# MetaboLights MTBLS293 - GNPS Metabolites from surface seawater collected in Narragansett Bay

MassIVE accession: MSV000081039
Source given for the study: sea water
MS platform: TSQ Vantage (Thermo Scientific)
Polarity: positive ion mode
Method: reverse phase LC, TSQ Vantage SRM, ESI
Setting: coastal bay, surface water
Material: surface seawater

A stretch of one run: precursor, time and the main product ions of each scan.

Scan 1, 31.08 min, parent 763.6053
mass	rel_int
703.444	100
393.285	96
720.324	23
580.477	22
656.324	22
589.223	21
705.349	21
604.368	18
593.913	17
626.644	16
681.392	15
477.407	14
717.540	14
683.406	14
657.353	13
395.260	13
394.670	13
746.039	10
643.462	10
599.131	9
583.526	8
625.120	7

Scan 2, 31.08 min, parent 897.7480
mass	rel_int
642.377	100
319.224	41
641.332	39
616.643	32
614.447	26
615.572	16
617.461	13
613.202	13
855.266	12
613.705	12
830.777	11
807.488	9
821.958	9
600.528	6
322.367	5
723.682	5
664.394	5
694.699	5
727.225	5
307.163	4
853.921	4
593.503	4

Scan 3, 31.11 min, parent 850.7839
mass	rel_int
577.392	100
790.438	39
551.451	18
714.657	7
758.616	7
562.590	6
768.462	5
594.427	4
281.081	4
337.082	3
778.286	3
501.728	3
729.349	3
832.283	3
830.364	2
812.879	2
578.204	2
565.462	2

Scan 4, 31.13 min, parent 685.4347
mass	rel_int
604.066	100
618.279	69
518.204	57
531.077	44
470.990	43
602.313	43
559.336	40
440.133	35
353.098	33
617.257	31
668.532	25
667.739	24
591.435	23
586.448	23
567.866	22
534.808	21
452.280	19
545.249	18
632.447	16
290.063	14
229.778	13
218.835	12

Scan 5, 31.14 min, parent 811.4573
mass	rel_int
583.218	100
555.298	89
751.538	24
553.435	9
775.774	9
329.048	8
511.414	7
479.268	7
694.842	7
502.912	5
750.528	5
583.806	5
690.799	5
535.560	4
706.783	4
674.946	3
420.912	3
768.492	3
763.533	3
561.208	3
273.199	3
581.458	2

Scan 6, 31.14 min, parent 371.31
mass	rel_int
258.988	100
146.851	45
128.964	44
240.898	30
110.991	12
355.117	9
234.861	9
329.222	8
353.266	8
254.752	7
354.355	7
352.421	7
289.998	5
213.071	4
243.060	4
220.219	4
258.294	4
331.241	3
303.024	3
210.167	3
332.936	2
328.114	2

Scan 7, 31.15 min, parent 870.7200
mass	rel_int
613.550	100
319.171	28
812.436	22
614.399	9
832.917	5
763.649	5
734.615	5
591.292	4
534.459	3
718.484	3
305.951	3
289.139	3
704.300	3
826.560	2
694.591	2
355.283	2
851.545	1
651.043	1
740.496	1

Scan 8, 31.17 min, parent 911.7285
mass	rel_int
911.718	100
613.394	10
654.459	8
614.512	8
655.288	4
625.339	2
640.623	2
655.851	2
653.583	2
628.542	2
853.312	1
780.635	1
483.235	1
775.256	1
865.052	1
334.388	1
612.513	1
734.323	1
784.389	1

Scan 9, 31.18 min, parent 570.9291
mass	rel_int
318.887	100
316.898	57
317.888	21
436.842	8
504.712	6
529.368	4
407.333	4
554.448	4
537.020	4
555.366	3
513.402	3
459.409	3
437.462	2
247.270	2
468.660	2
293.178	2
488.737	2
544.410	1
454.146	1
216.984	1
383.151	1
359.915	1

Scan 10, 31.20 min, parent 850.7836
mass	rel_int
791.223	100
577.372	43
578.611	36
671.354	30
578.046	20
731.648	14
740.556	12
670.497	11
734.667	11
569.182	10
791.917	10
726.333	8
832.907	8
684.511	8
834.094	7
803.678	7
553.311	6
552.082	5
733.422	4
755.291	3
588.609	3
567.368	3

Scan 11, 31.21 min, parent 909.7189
mass	rel_int
613.480	100
653.385	61
850.419	19
625.527	14
627.248	14
627.776	12
319.204	11
614.577	9
641.602	8
774.761	7
607.655	6
730.344	6
282.906	5
615.146	5
359.234	5
639.552	5
784.242	4
630.528	4
740.183	4
597.407	3
656.616	3
779.014	3

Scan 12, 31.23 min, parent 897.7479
mass	rel_int
641.423	100
615.446	25
613.494	22
319.255	14
642.506	11
640.624	8
321.218	7
599.559	6
616.516	4
320.154	3
840.414	2
838.639	2
614.481	2
739.552	2
780.288	2
579.678	2
347.341	2
761.633	1
742.737	1
595.561	1
678.825	1
854.662	1

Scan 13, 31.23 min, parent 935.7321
mass	rel_int
640.529	100
877.437	61
654.520	34
639.363	26
891.477	21
901.625	20
664.811	18
527.335	14
641.286	14
928.171	12
800.716	10
600.835	9
817.502	9
920.890	9
816.858	8
556.717	7
333.395	7
332.397	7
868.446	5
653.624	4
907.693	4
626.460	4

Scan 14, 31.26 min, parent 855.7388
mass	rel_int
599.518	100
577.392	68
573.352	52
600.624	40
720.690	27
798.388	24
796.004	22
740.396	18
578.563	16
828.235	15
788.683	15
552.492	13
774.112	12
796.681	11
265.092	11
546.234	10
636.588	10
670.309	8
582.704	7
810.592	6
770.455	6
439.443	6

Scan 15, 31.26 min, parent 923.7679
mass	rel_int
641.541	100
639.505	47
319.302	22
864.577	13
321.183	11
642.826	6
667.415	5
605.814	4
766.376	4
477.355	4
502.720	3
839.487	2
818.649	2
625.323	2
617.576	2
613.618	2
640.239	2
855.731	2
599.677	2
320.289	2
627.568	2
347.141	1

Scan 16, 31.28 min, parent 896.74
mass	rel_int
639.474	100
613.465	62
319.172	56
838.599	12
599.333	10
738.443	5
826.672	5
301.200	5
836.264	4
852.434	4
608.827	4
614.022	4
641.717	3
759.679	3
828.303	3
878.281	2
595.612	2

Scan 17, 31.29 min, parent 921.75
mass	rel_int
861.474	100
639.375	83
801.461	20
331.399	15
768.932	13
829.257	13
581.648	11
903.513	10
359.101	10
410.232	10
867.283	9
853.734	8
319.224	8
904.093	8
863.501	8
902.727	8
638.561	6
393.246	6
875.575	6

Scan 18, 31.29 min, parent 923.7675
mass	rel_int
642.365	100
640.475	79
641.304	50
319.204	28
639.446	18
669.519	17
320.386	14
614.729	14
655.723	14
627.934	12
638.890	9
628.649	8
515.421	7
702.650	7
321.314	6
770.552	6
357.261	6
633.398	6
359.403	6
754.809	5
879.469	5
865.744	5

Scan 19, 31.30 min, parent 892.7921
mass	rel_int
833.446	100
677.316	19
773.350	13
775.238	13
713.513	12
639.616	12
766.398	12
295.091	11
739.417	11
620.949	9
699.091	8
858.817	7
539.681	7
838.454	7
825.237	6
816.582	6
832.700	6
494.946	6
619.368	5
850.207	5
634.711	4
466.529	4

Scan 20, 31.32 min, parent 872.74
mass	rel_int
615.452	100
321.290	24
616.384	24
573.573	22
594.162	11
704.458	11
746.321	7
812.773	7
593.312	6
560.102	5
836.526	5
574.849	5
520.251	4
614.841	4
375.267	4
806.619	3
447.784	3

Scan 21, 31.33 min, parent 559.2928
mass	rel_int
541.499	100
422.928	66
491.695	57
490.904	56
476.375	53
520.100	49
530.045	47
390.997	45
540.162	44
450.365	44
329.283	43
372.876	33
518.552	31
477.166	30
433.811	30
506.467	29
420.656	29
281.964	29
250.172	28
292.115	27
463.337	27
281.118	26

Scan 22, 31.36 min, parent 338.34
mass	rel_int
256.187	100
321.191	35
303.268	21
240.214	4
184.130	3
278.984	2
205.226	2
149.196	2
296.307	2
163.128	2
268.146	2
108.986	2
226.218	2
237.003	2
320.343	1
306.087	1
156.129	1
280.215	1
135.028	1
121.136	1
128.096	1

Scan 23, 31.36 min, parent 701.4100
mass	rel_int
683.375	100
668.591	59
369.320	44
557.700	36
654.759	35
632.659	33
655.295	28
331.185	27
646.487	26
673.482	25
665.403	25
574.588	24
372.161	24
502.822	24
523.256	23
296.996	22
538.731	21
651.577	20
618.386	20
466.786	18
641.255	16
483.405	16

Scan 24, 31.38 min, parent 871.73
mass	rel_int
614.433	100
811.482	40
615.449	38
613.477	26
593.197	26
573.186	17
735.042	16
813.409	10
593.805	8
699.506	8
823.650	8
320.199	7
454.851	7
633.617	7
786.582	6
837.328	6
817.888	6
349.330	5
713.430	5
687.777	5
637.367	5

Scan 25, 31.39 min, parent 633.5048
mass	rel_int
377.146	100
587.318	93
321.334	87
615.223	36
573.273	33
513.578	29
507.549	29
590.460	27
367.403	24
506.890	23
564.775	22
503.302	22
521.497	21
376.415	19
373.149	19
481.266	17
548.628	16
349.741	14
419.245	13
429.656	12
363.226	11
378.732	10

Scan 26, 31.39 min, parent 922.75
mass	rel_int
639.584	100
319.261	20
862.682	20
650.599	13
786.412	12
638.997	9
625.465	8
854.615	8
514.796	6
837.388	6
904.573	6
637.115	6
592.856	4
320.149	4
424.846	4
884.533	4
718.507	4
640.483	4
637.892	4
853.954	3
764.255	3
498.394	3

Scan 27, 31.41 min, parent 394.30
mass	rel_int
281.218	100
282.274	88
353.066	86
376.315	60
311.861	46
335.227	29
366.104	27
358.753	23
295.007	19
259.135	16
348.201	16
212.994	14
257.844	14
336.259	14
352.158	14
244.202	14
337.836	11
322.113	11
122.832	10
286.202	9
325.293	9
216.996	8

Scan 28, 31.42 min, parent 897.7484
mass	rel_int
642.598	100
614.572	52
616.376	47
319.312	37
641.392	31
643.495	20
615.597	19
321.195	13
322.319	11
320.351	11
455.250	11
613.544	10
783.300	9
814.684	8
779.418	7
600.499	6
516.316	6
528.505	5
791.080	5
763.769	5
663.660	4
772.892	4

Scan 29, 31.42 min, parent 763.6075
mass	rel_int
703.506	100
393.300	45
643.441	20
742.324	20
709.746	16
694.568	15
602.736	14
427.173	13
463.342	12
647.406	11
716.523	11
596.247	11
451.247	11
746.420	11
537.531	9
734.498	8
542.148	8
617.413	8
631.641	7
656.604	7
651.831	7
558.578	7

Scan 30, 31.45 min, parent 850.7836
mass	rel_int
577.543	100
790.443	35
551.603	31
314.354	13
468.851	12
833.582	12
592.287	12
732.372	11
577.034	11
782.701	11
730.226	10
734.085	7
578.755	6
814.502	6
568.483	5
457.537	5
508.347	5
724.892	5
792.539	4
714.395	3
804.863	3

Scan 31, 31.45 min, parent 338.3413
mass	rel_int
322.337	100
304.247	72
321.255	51
256.207	41
303.208	34
257.307	18
255.084	9
283.151	8
233.060	8
184.185	6
148.992	5
226.194	5
139.026	5
195.183	5
282.139	5
206.161	5
170.203	4
269.250	4
213.247	4
135.063	4
122.154	4
270.275	4

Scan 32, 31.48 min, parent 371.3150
mass	rel_int
258.913	100
146.940	74
129.038	66
241.028	29
110.913	20
344.146	8
234.767	7
254.925	7
270.181	5
302.914	5
328.054	5
189.135	5
313.145	4
353.140	4
216.205	4
354.972	4
202.970	3
253.148	3
210.152	3
299.958	3
201.992	3
289.130	3

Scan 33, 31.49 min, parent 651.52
mass	rel_int
514.658	100
582.962	66
591.430	49
395.298	31
633.132	22
446.804	22
339.178	20
474.036	15
566.486	14
522.417	12
381.234	11
569.116	11
633.748	10
411.213	10
420.814	10
533.562	9
541.714	8
607.424	7
478.742	7
507.593	7
508.342	7
244.766	5

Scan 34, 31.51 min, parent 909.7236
mass	rel_int
614.433	100
613.447	77
654.628	28
615.552	24
655.412	24
625.550	20
320.316	16
628.651	14
653.550	12
445.396	10
707.114	10
843.523	10
867.756	9
852.437	8
464.477	8
395.394	6
574.922	6
873.160	6
869.234	6
829.645	5
853.533	5
606.842	5

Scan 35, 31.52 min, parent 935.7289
mass	rel_int
875.399	100
678.025	27
815.438	26
640.376	18
635.420	17
798.343	12
779.060	12
661.700	11
787.321	11
639.687	11
637.479	10
677.368	10
907.243	10
663.447	9
877.396	9
866.641	9
772.621	8
695.648	8
917.845	8
614.447	8

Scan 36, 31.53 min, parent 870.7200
mass	rel_int
613.456	100
319.271	39
802.366	14
614.506	13
812.285	12
734.481	9
718.703	7
467.145	7
556.610	7
289.026	6
801.858	6
812.841	6
582.953	3
641.392	3
573.204	3
585.312	3
587.451	3
752.447	2
744.617	2
500.333	2
505.251	2
674.364	2

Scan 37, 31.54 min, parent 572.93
mass	rel_int
318.869	100
316.838	40
317.880	16
436.776	7
300.991	6
555.145	6
411.172	6
271.065	5
466.998	4
537.560	4
527.218	3
412.012	2
554.113	2
477.129	2
545.437	2
489.883	2
513.384	2
487.502	2
481.201	2
420.912	2
530.284	2
446.952	2

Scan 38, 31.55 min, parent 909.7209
mass	rel_int
613.454	100
653.373	71
625.388	12
654.534	11
333.206	10
627.668	7
850.552	6
614.463	6
605.398	5
319.248	5
627.155	4
892.125	4
724.407	4
713.551	3
640.685	3
639.535	3
603.694	3
849.922	3
853.905	3
841.979	3
838.140	3
629.001	2

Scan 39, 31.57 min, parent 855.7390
mass	rel_int
599.482	100
573.370	15
577.366	14
718.728	12
651.391	11
577.874	11
787.833	8
595.483	7
786.669	7
572.590	5
736.081	5
310.091	4
729.646	4
768.491	4
677.257	4
719.640	4
770.365	4
717.493	4
701.484	4

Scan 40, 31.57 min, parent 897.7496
mass	rel_int
641.482	100
613.425	42
615.587	38
321.155	28
319.181	22
615.025	19
616.549	15
614.153	12
782.415	11
760.269	8
830.551	7
322.350	7
601.516	7
626.641	7
838.686	7
642.617	6
762.797	6
684.542	6
599.203	5
577.287	3
320.153	3
619.814	2

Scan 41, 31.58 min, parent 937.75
mass	rel_int
640.502	100
654.464	85
639.436	63
877.340	39
653.670	21
907.128	16
852.947	15
635.413	15
882.406	14
641.688	13
816.397	11
617.534	9
837.539	8

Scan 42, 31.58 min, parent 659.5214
mass	rel_int
321.294	100
522.907	26
377.251	25
319.227	25
232.838	25
542.617	24
623.592	21
591.609	19
543.862	17
577.263	15
405.258	14
461.250	14
592.335	14
459.007	13
502.580	13
631.659	12
371.095	12
644.017	12
642.502	11
375.261	10
599.667	9
541.304	9

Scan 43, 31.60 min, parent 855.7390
mass	rel_int
599.454	100
577.404	47
573.510	31
600.323	21
584.894	20
810.476	14
578.460	11
552.736	11
796.338	9
720.507	9
571.355	8
812.760	8
791.349	7
734.515	7
724.013	6
574.381	6
499.033	6
725.175	6
273.157	5
839.262	5
838.501	5
466.100	4

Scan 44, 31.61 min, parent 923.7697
mass	rel_int
641.525	100
639.460	50
319.291	16
667.394	9
321.242	8
625.419	7
640.272	6
808.631	4
856.672	4
840.524	3
642.692	3
627.626	3
864.305	3
787.829	3
652.664	2
655.574	2
428.953	2
654.094	2
674.065	2
638.249	1
803.900	1
847.701	1

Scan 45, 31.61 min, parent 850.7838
mass	rel_int
577.560	100
578.566	87
791.511	72
833.638	61
731.473	25
551.550	24
794.203	18
552.820	16
448.502	15
613.046	14
671.001	13
651.091	13
744.335	12
528.482	12
637.819	11
679.661	11
715.479	10
689.424	10
733.347	10
790.323	9
823.590	8
675.143	8

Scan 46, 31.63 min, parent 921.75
mass	rel_int
861.398	100
639.346	33
795.411	23
784.619	19
643.174	18
615.527	17
321.319	12
801.587	11
579.646	11
854.496	10
891.487	10
856.223	10
619.517	7
511.426	7
601.621	7
603.620	7
633.459	6
716.873	6
893.896	6
682.696	6
625.278	5
428.035	5

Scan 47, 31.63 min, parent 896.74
mass	rel_int
639.430	100
319.152	37
613.414	35
611.283	8
838.475	5
770.393	5
615.782	4
279.196	2
488.013	2
828.537	2
638.818	2
765.348	2

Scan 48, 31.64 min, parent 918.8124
mass	rel_int
918.817	100
661.764	22
646.935	20
781.985	17
900.473	17
802.161	13
662.814	12
681.547	11
821.830	9
875.894	6
353.852	6
799.399	4
634.822	4
493.430	4
659.582	4
578.442	4
653.283	3
871.943	3
841.037	3
874.500	1
657.417	1

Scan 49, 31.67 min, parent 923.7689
mass	rel_int
642.449	100
641.482	59
640.537	48
639.570	42
320.341	25
318.995	21
857.657	9
643.598	7
627.229	6
322.169	5
429.147	5
789.364	5
629.373	4
484.916	4
887.164	4
332.288	4
354.929	4
321.156	4
867.506	3
628.420	3
300.213	3
615.470	2

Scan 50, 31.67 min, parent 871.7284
mass	rel_int
615.505	100
321.168	41
614.175	7
762.198	7
613.482	6
849.928	5
812.658	5
614.802	5
736.564	4
704.297	4
598.747	3
593.570	3
594.402	3
573.406	2
389.046	2
592.002	2
853.801	1
766.276	1
616.289	1

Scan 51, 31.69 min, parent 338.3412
mass	rel_int
256.196	100
321.286	89
303.350	75
240.221	8
282.352	7
219.262	7
135.163	6
226.159	6
268.158	5
177.146	5
205.190	5
320.216	5
149.145	5
254.273	4
142.065	4
191.119	3
108.930	3
163.094	3
257.082	2
322.142	2
184.198	2
106.964	2

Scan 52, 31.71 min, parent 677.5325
mass	rel_int
395.326	100
617.324	79
557.394	70
561.152	55
608.937	53
472.866	47
580.390	43
512.305	29
633.237	27
621.063	25
558.282	24
659.625	24
565.283	20
509.591	20
571.175	19
505.564	18
534.484	17
531.123	16
540.585	14
442.372	13
548.453	11
423.208	10

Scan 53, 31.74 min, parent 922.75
mass	rel_int
639.515	100
319.384	18
786.475	11
837.561	8
641.693	7
637.437	5
862.450	5
583.493	4
802.909	4
861.722	4
591.434	3
282.059	3
640.506	3
620.344	2
904.319	2
806.405	2
665.530	2
718.645	2
685.810	2
582.661	2
875.007	2
650.538	2

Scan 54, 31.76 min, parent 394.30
mass	rel_int
282.126	100
281.267	97
351.337	44
366.315	39
134.106	30
312.310	23
323.308	20
334.126	20
352.285	18
324.349	17
358.242	16
298.246	14
149.119	11
362.162	11
242.222	9
258.817	9
367.036	9
229.077	8
294.252	8
252.042	8
361.083	7
144.988	7

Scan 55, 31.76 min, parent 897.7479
mass	rel_int
642.475	100
319.103	41
615.548	37
641.570	31
616.524	30
614.352	24
643.307	17
321.271	17
320.216	16
600.606	15
613.404	12
671.524	12
322.241	10
839.585	7
541.283	6
853.454	6
552.545	6
305.181	4
882.057	4
578.976	4
643.824	4
844.618	3

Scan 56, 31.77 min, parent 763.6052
mass	rel_int
703.518	100
393.355	62
733.516	26
643.309	12
415.316	11
717.689	11
587.218	10
637.806	9
656.751	9
529.061	7
626.674	6
745.738	6
431.198	5
489.215	5
494.183	5
710.634	4
600.466	4
615.962	3
656.212	3
714.376	3
337.057	3
604.139	2

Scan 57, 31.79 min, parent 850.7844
mass	rel_int
577.534	100
790.410	53
551.703	16
766.489	15
634.639	13
714.686	13
832.263	10
614.403	9
281.046	8
782.249	8
341.098	7
781.549	6
592.655	5
656.979	5
815.482	4
562.290	4

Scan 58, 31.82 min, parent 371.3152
mass	rel_int
258.997	100
128.867	57
147.010	46
240.915	41
355.144	13
110.894	12
254.833	12
234.991	12
353.135	8
290.311	7
303.832	6
329.318	6
354.347	5
302.924	5
221.012	5
313.036	5
273.189	4
326.138	4
343.314	3
226.259	3
123.063	3
312.088	3

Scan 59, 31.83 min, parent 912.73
mass	rel_int
655.520	100
615.590	58
613.364	24
654.969	20
614.331	15
660.163	10
656.538	10
629.421	9
628.525	9
627.615	8
866.605	8
875.688	8
776.769	7
895.582	5
795.552	5
670.531	5
489.054	4
894.333	4
708.699	4
455.238	3
635.319	3
319.294	3

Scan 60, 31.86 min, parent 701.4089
mass	rel_int
683.358	100
575.193	31
587.357	19
641.582	17
474.239	16
627.435	15
520.642	15
515.065	15
616.689	14
533.242	13
570.423	13
493.449	12
655.837	11
571.306	10
463.400	10
619.255	9
604.247	9
610.564	8
564.698	8
564.114	8
503.784	7
633.155	7

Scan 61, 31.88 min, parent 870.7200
mass	rel_int
613.417	100
319.308	27
587.615	16
853.132	9
595.453	8
812.665	8
641.300	6
810.795	6
801.989	5
592.281	5
839.986	4
466.474	4
811.304	4
742.724	4
556.612	3
785.252	3
811.868	3
566.957	2
734.446	2
793.610	2
525.455	2
702.777	2

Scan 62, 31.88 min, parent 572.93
mass	rel_int
318.929	100
316.965	33
317.929	15
555.169	6
436.820	4
359.989	4
446.693	3
554.457	3
405.183	3
211.200	3
504.775	3
437.414	2
491.432	2
411.380	2
543.254	2
470.225	2
460.659	1
430.320	1
358.014	1
435.974	1
394.454	1
368.774	1

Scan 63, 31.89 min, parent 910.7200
mass	rel_int
613.389	100
653.448	53
627.607	15
625.525	14
614.746	13
850.370	8
637.853	6
605.708	4
633.654	4
330.967	3
359.229	3
655.741	3
705.687	3
773.686	3
842.671	2
852.404	2
627.042	2
578.660	2
580.580	2
575.366	2
636.212	2
853.526	2
